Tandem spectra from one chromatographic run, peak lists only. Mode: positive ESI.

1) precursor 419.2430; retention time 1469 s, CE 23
202.0780	100
228.9656	25
52.0422	19
169.1741	18
109.0558	17
62.8845	17
407.9699	16
52.0083	16
61.9559	16
56.0085	16
96.1044	15
59.0057	15

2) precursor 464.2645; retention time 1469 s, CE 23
202.0776	100
203.0814	25
112.9153	21
162.1151	20
185.9877	17
78.9514	15

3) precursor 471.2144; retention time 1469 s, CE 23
202.0779	100
471.2145	93
228.9689	26
145.8647	16

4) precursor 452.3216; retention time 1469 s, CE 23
202.0777	100
228.9632	70
379.8879	29
189.2016	25
103.9285	24
96.0484	23
56.9212	20

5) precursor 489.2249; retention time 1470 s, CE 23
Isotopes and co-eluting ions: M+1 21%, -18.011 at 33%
489.2254	100
202.0895	11
290.8748	7
77.0397	7
317.3640	7
389.9003	6
331.3550	6
72.8941	6

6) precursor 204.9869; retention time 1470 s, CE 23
204.9864	100
88.9781	15

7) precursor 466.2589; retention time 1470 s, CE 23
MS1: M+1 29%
228.9712	100
228.9557	35
81.1158	23
432.3167	22
125.0507	20
134.8248	19
130.8768	19
122.9848	18
218.9529	18
322.1017	17

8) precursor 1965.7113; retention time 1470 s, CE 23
1504.0881	100
283.2419	99
190.3455	95
376.9944	95
1505.1260	92
285.4538	87
226.6025	87
178.2878	85
162.6606	83
231.4444	82

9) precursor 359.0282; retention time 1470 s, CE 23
183.1624	100
141.9335	92
224.1474	83
200.0627	77
69.0557	75
359.0299	74
60.0678	73
140.1833	68

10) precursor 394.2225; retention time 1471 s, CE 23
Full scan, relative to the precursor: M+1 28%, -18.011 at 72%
228.9691	100
167.9789	92
84.8731	90
80.8879	85
184.1473	81
127.9812	79
52.9609	77
246.0019	75
247.8049	73
121.1365	71

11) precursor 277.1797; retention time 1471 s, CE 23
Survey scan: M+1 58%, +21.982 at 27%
277.1797	100
174.5487	8
235.1694	8
72.8538	8
78.8379	8
60.5160	8
51.2672	8
200.3627	8
99.1685	8
83.5610	8
212.4868	7
80.5613	7
78.9451	7
68.7435	7

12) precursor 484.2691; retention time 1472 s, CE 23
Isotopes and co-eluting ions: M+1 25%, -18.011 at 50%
484.2752	100
228.9638	31
115.8979	29
270.3171	28
89.0136	26
341.6640	25
362.8840	24

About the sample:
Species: Homo sapiens
Instrument: Thermo Orbitrap Exploris 240
Strain: HFF-hTERT fibroblasts
Material: cultured fibroblast cells
Treatment: HCMV infection (TB40/E-GFP)
Time: 24 hours post infection
This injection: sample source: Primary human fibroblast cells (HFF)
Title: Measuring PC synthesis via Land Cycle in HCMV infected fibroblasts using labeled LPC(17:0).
